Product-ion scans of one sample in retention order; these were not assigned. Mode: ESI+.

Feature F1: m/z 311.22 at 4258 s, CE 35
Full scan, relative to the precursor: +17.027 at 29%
293.2130(1.000)
270.0953(0.070)
251.2032(0.041)
222.9219(0.033)
211.0680(0.041)

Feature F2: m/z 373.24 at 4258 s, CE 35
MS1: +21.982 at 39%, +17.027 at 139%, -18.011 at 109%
355.3544(1.000)
319.2354(0.152)
313.0257(0.152)
308.8652(0.224)
281.2990(0.245)
264.9838(0.229)
243.1064(0.083)
191.0110(0.104)
184.9476(0.269)
151.1114(0.114)

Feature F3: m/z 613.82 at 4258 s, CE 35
604.6000(0.132)
596.3674(1.000)
595.2040(0.684)
577.4747(0.922)
576.8099(0.558)
566.6694(0.132)
559.9041(0.109)
499.4335(0.933)
458.2728(0.132)
372.9562(0.291)

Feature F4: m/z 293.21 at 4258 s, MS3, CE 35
275.3195(1.000)
257.3261(0.159)
251.3084(0.125)
235.2468(0.238)
233.4030(0.311)
211.3022(0.117)
209.2727(0.265)
154.7811(0.108)
98.9140(0.102)
94.8466(0.172)

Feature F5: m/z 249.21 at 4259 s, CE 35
230.9964(0.163)
174.9792(0.293)
173.0153(1.000)
134.9187(0.033)

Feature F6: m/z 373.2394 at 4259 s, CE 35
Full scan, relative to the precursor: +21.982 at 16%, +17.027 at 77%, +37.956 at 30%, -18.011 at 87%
356.0944(0.081)
355.2975(1.000)
344.7055(0.059)
339.3423(0.082)
337.2874(0.276)
327.2533(0.048)
311.3069(0.047)
308.2734(0.089)
270.2792(0.060)
215.0290(0.051)

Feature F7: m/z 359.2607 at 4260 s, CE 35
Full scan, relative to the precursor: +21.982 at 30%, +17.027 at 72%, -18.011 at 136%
342.3131(0.146)
341.2191(1.000)
331.2504(0.043)
310.0663(0.129)
285.1916(0.077)
261.2963(0.153)
253.2361(0.031)
251.3091(0.092)
224.9821(0.058)
134.9219(0.033)

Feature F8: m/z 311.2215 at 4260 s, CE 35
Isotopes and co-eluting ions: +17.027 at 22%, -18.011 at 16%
293.2895(1.000)
275.3404(0.107)
209.2210(0.048)
181.1750(0.045)

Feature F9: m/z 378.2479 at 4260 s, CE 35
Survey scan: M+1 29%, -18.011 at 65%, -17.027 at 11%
360.9164(0.284)
360.0335(1.000)
329.2053(0.213)
311.8262(0.366)
195.0086(0.203)
188.9931(0.210)
179.0985(0.332)
173.0448(0.280)
167.0304(0.222)
154.1699(0.333)

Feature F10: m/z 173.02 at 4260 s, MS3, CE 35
116.9035(1.000)
114.9342(0.807)

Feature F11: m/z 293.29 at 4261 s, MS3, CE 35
275.1775(1.000)
257.3269(0.087)
239.1137(0.280)
207.2216(0.209)
195.2229(0.105)
168.9082(0.128)
164.2026(0.262)
123.0552(0.192)
104.9674(0.135)
98.9542(0.115)

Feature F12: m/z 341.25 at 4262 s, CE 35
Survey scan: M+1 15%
323.3364(1.000)
305.3811(0.047)
299.3145(0.041)
247.2955(0.044)
121.0796(0.032)

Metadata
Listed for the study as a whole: food metagenome, blank sample
Instrument: LTQ-FT (Thermo Fisher Scientific)
Sample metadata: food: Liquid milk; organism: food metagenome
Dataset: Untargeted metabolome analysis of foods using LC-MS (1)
